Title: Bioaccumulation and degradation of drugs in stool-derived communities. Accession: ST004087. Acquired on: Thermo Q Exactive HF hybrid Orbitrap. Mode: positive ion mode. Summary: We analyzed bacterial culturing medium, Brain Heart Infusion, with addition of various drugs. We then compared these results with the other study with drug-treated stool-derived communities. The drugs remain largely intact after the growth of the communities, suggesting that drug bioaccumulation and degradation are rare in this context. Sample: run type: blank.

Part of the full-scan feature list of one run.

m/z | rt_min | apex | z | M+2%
104.9279 | 0.16 | 3.2e3 | - | -
206.7220 | 0.19 | 3.3e3 | - | -
206.7219 | 0.24 | 4.4e3 | - | -
118.4518 | 0.29 | 3.5e3 | - | -
206.7224 | 0.32 | 4.1e3 | - | -
130.0976 | 0.34 | 8.6e5 | - | -
141.9521 | 0.34 | 8.3e5 | - | -
212.0741 | 0.34 | 8.3e5 | - | -
96.0811 | 0.34 | 8.2e5 | - | -
168.1576 | 0.34 | 7.8e5 | - | -
130.9665 | 0.34 | 7.8e5 | - | -
462.7270 | 0.34 | 7.4e5 | - | -
114.9644 | 0.34 | 7.1e5 | - | -
147.9773 | 0.34 | 6.7e5 | - | -
114.9565 | 0.34 | 5.8e5 | - | -
70.0656 | 0.34 | 5.7e5 | - | -
137.1074 | 0.34 | 5.6e5 | - | -
141.9898 | 0.34 | 5.6e5 | - | -
99.0108 | 0.34 | 4.9e5 | - | -
261.8947 | 0.34 | 4.7e5 | - | -
147.0133 | 0.34 | 4.7e5 | - | -
129.1023 | 0.34 | 4.6e5 | - | -
142.1227 | 0.34 | 4.6e5 | - | -
130.0500 | 0.34 | 3.9e5 | - | -
131.9300 | 0.34 | 3.6e5 | - | -
141.9284 | 0.34 | 3.3e5 | - | -
155.9743 | 0.34 | 2.8e5 | - | -
116.9720 | 0.34 | 7.9e5 | - | -
377.8291 | 0.34 | 7.1e5 | - | -
291.8845 | 0.34 | 6.9e5 | - | -
120.0810 | 0.34 | 6.3e5 | - | -
98.9617 | 0.34 | 6.0e5 | - | -
160.9727 | 0.34 | 5.6e5 | - | -
202.1226 | 0.34 | 5.4e5 | - | -
163.9650 | 0.34 | 5.2e5 | - | -
304.9025 | 0.34 | 5.0e5 | - | -
314.8495 | 0.34 | 4.9e5 | - | -
503.7539 | 0.34 | 4.8e5 | - | -
368.7936 | 0.34 | 4.7e5 | - | -
118.9675 | 0.34 | 4.3e5 | - | -
185.9833 | 0.34 | 4.1e5 | - | -
108.5177 | 0.34 | 3.8e5 | - | -
119.0897 | 0.34 | 3.6e5 | - | -
218.1539 | 0.34 | 3.4e5 | - | -
136.0618 | 0.34 | 2.9e5 | - | -
98.9695 | 0.34 | 2.9e5 | - | -
96.9722 | 0.34 | 2.8e5 | - | -
136.0216 | 0.34 | 2.8e5 | - | -
251.1854 | 0.34 | 2.5e5 | - | -
201.8653 | 0.34 | 2.4e5 | - | -
362.8025 | 0.34 | 2.4e5 | - | -
82.2279 | 0.34 | 2.3e5 | - | -
100.9572 | 0.34 | 1.9e5 | - | -
129.9587 | 0.35 | 8.4e5 | - | -
164.1362 | 0.35 | 8.3e5 | - | -
116.1436 | 0.35 | 7.7e5 | - | -
400.8453 | 0.35 | 6.5e5 | - | -
207.1242 | 0.35 | 5.8e5 | - | -
355.8763 | 0.35 | 5.2e5 | - | -
313.9288 | 0.35 | 5.1e5 | - | -
125.9723 | 0.35 | 5.0e5 | - | -
177.9797 | 0.35 | 4.8e5 | - | -
107.5176 | 0.35 | 4.7e5 | - | -
623.6848 | 0.35 | 4.7e5 | - | -
150.0584 | 0.35 | 4.5e5 | - | -
327.0081 | 0.35 | 4.5e5 | - | -
96.9615 | 0.35 | 4.3e5 | - | -
158.1540 | 0.35 | 4.2e5 | - | -
137.9878 | 0.35 | 3.8e5 | - | -
195.9936 | 0.35 | 3.2e5 | - | -
174.9534 | 0.35 | 3.2e5 | - | -
160.9647 | 0.35 | 3.0e5 | - | -
199.9753 | 0.35 | 2.7e5 | - | -
163.9906 | 0.36 | 3.9e5 | - | -
120.0657 | 0.36 | 3.4e5 | - | -
197.0009 | 0.36 | 3.4e5 | - | -
128.0707 | 0.36 | 3.0e5 | - | -
123.0918 | 0.36 | 3.0e5 | - | -
402.3582 | 0.38 | 8.4e5 | - | -
201.9910 | 0.38 | 6.8e5 | - | -
358.2018 | 0.38 | 6.0e5 | - | -
430.2799 | 0.38 | 8.8e5 | - | -
448.2907 | 0.38 | 8.1e5 | - | -
458.2753 | 0.38 | 7.3e5 | - | -
265.2163 | 0.38 | 6.9e5 | - | -
462.3070 | 0.39 | 8.9e5 | - | -
400.3058 | 0.39 | 8.8e5 | - | -
151.1481 | 0.39 | 8.7e5 | - | -
127.1119 | 0.39 | 8.7e5 | - | -
428.3370 | 0.39 | 8.4e5 | - | -
367.2120 | 0.39 | 7.8e5 | - | -
279.1592 | 0.39 | 7.5e5 | - | -
458.3113 | 0.39 | 6.7e5 | - | -
239.2005 | 0.39 | 6.6e5 | - | -
355.2479 | 0.39 | 6.0e5 | - | -
430.3531 | 0.39 | 5.9e5 | - | -
133.1053 | 0.39 | 5.8e5 | - | -
147.1168 | 0.40 | 6.9e5 | - | -
474.3064 | 0.40 | 6.8e5 | - | -
264.1443 | 0.40 | 7.2e5 | - | -
385.1841 | 0.41 | 8.2e5 | - | -
406.2800 | 0.41 | 7.9e5 | - | -
330.1549 | 0.41 | 6.9e5 | - | -
148.0604 | 0.41 | 5.4e5 | - | -
374.1808 | 0.42 | 8.8e5 | - | -
504.2809 | 0.42 | 8.7e5 | - | -
85.0288 | 0.42 | 8.7e5 | - | -
163.1117 | 0.42 | 8.3e5 | - | -
165.1274 | 0.42 | 8.3e5 | - | -
357.2271 | 0.42 | 8.2e5 | - | -
383.2062 | 0.42 | 8.1e5 | - | -
85.0652 | 0.42 | 8.0e5 | - | -
403.2328 | 0.42 | 8.7e5 | - | -
329.1579 | 0.42 | 8.6e5 | - | -
338.1810 | 0.42 | 8.6e5 | - | -
401.2171 | 0.42 | 8.3e5 | - | -
341.1580 | 0.42 | 8.0e5 | - | -
418.2073 | 0.42 | 8.0e5 | - | -
265.1433 | 0.42 | 7.7e5 | - | -
339.1802 | 0.42 | 7.3e5 | - | -
153.0547 | 0.42 | 7.3e5 | - | -
520.2754 | 0.42 | 7.2e5 | - | -
470.2597 | 0.42 | 6.7e5 | - | -
133.1012 | 0.42 | 6.6e5 | - | -
81.0703 | 0.42 | 6.2e5 | - | -
306.2275 | 0.42 | 6.1e5 | - | -
241.1070 | 0.43 | 8.3e5 | - | -
83.0496 | 0.43 | 7.3e5 | - | -
250.1649 | 0.44 | 8.5e5 | - | -
128.9509 | 0.44 | 5.0e5 | - | -
128.0707 | 0.44 | 4.8e5 | - | -
133.1053 | 0.45 | 7.2e5 | - | -
167.1542 | 0.45 | 3.3e5 | - | -
283.1154 | 0.45 | 2.1e5 | - | -
106.0501 | 0.46 | 3.1e5 | - | -
299.9126 | 0.46 | 2.3e5 | - | -
196.0168 | 0.46 | 2.2e5 | - | -
320.8843 | 0.46 | 1.9e5 | - | -
226.0162 | 0.47 | 7.2e5 | - | -
371.9462 | 0.47 | 6.7e5 | - | -
267.0425 | 0.47 | 6.5e5 | - | -
199.9752 | 0.47 | 4.8e5 | - | -
259.0164 | 0.47 | 3.0e5 | - | -
323.1465 | 0.47 | 2.2e5 | - | -
199.0004 | 0.48 | 3.8e5 | - | -
268.0267 | 0.48 | 2.8e5 | - | -
300.9205 | 0.48 | 2.6e5 | - | -
244.0267 | 0.48 | 2.6e5 | - | -
242.0222 | 0.48 | 2.4e5 | - | -
173.0008 | 0.48 | 2.2e5 | - | -
385.2451 | 0.48 | 2.2e5 | - | -
264.8730 | 0.48 | 1.7e5 | - | -
318.9075 | 0.48 | 1.5e5 | - | -
105.9541 | 0.48 | 4.5e5 | - | -
680.4801 | 0.48 | 3.1e5 | - | -
410.2745 | 0.48 | 2.8e5 | - | -
76.0398 | 0.48 | 2.5e5 | - | -
130.0975 | 0.48 | 1.9e5 | - | -
182.9775 | 0.49 | 5.8e5 | - | -
104.0709 | 0.49 | 4.8e5 | - | -
123.9645 | 0.49 | 2.0e5 | - | -
160.9727 | 0.49 | 1.8e5 | - | -
98.0604 | 0.49 | 1.6e5 | - | -
449.8139 | 0.49 | 1.4e5 | - | -
182.9756 | 0.50 | 6.5e5 | - | -
209.9460 | 0.50 | 3.7e5 | - | -
357.9306 | 0.50 | 3.5e5 | - | -
212.0004 | 0.50 | 3.0e5 | - | -
182.9971 | 0.50 | 2.8e5 | - | -
341.9238 | 0.50 | 3.9e5 | - | -
197.0009 | 0.50 | 2.8e5 | - | -
109.5218 | 0.50 | 2.5e5 | - | -
111.9847 | 0.50 | 1.8e5 | - | -
381.1887 | 0.50 | 1.4e5 | - | -
181.0144 | 0.51 | 3.5e5 | - | -
313.9286 | 0.51 | 2.5e5 | - | -
183.0010 | 0.51 | 2.2e5 | - | -
120.0256 | 0.51 | 1.9e5 | - | -
111.5217 | 0.51 | 1.5e5 | - | -
198.1907 | 0.51 | 1.4e5 | - | -
183.6809 | 0.51 | 1.2e5 | - | -
77.0394 | 0.51 | 1.2e5 | - | -
112.0182 | 0.52 | 6.0e5 | - | -
227.0916 | 0.52 | 2.4e5 | - | -
172.1332 | 0.52 | 2.2e5 | - | -
95.0495 | 0.52 | 1.7e5 | - | -
98.9619 | 0.52 | 1.6e5 | - | -
109.0226 | 0.52 | 8.1e5 | - | -
99.0138 | 0.52 | 3.6e5 | - | -
312.0527 | 0.52 | 3.3e5 | - | -
99.5125 | 0.52 | 2.8e5 | - | -
125.9723 | 0.52 | 2.3e5 | - | -
145.9793 | 0.52 | 1.8e5 | - | -
90.5074 | 0.52 | 1.6e5 | - | -
68.9942 | 0.52 | 1.1e5 | - | -
183.0275 | 0.53 | 1.9e5 | - | -
341.1958 | 0.53 | 1.8e5 | - | -
222.0163 | 0.53 | 1.8e5 | - | -
424.2176 | 0.53 | 1.4e5 | - | -
311.1102 | 0.53 | 1.3e5 | - | -
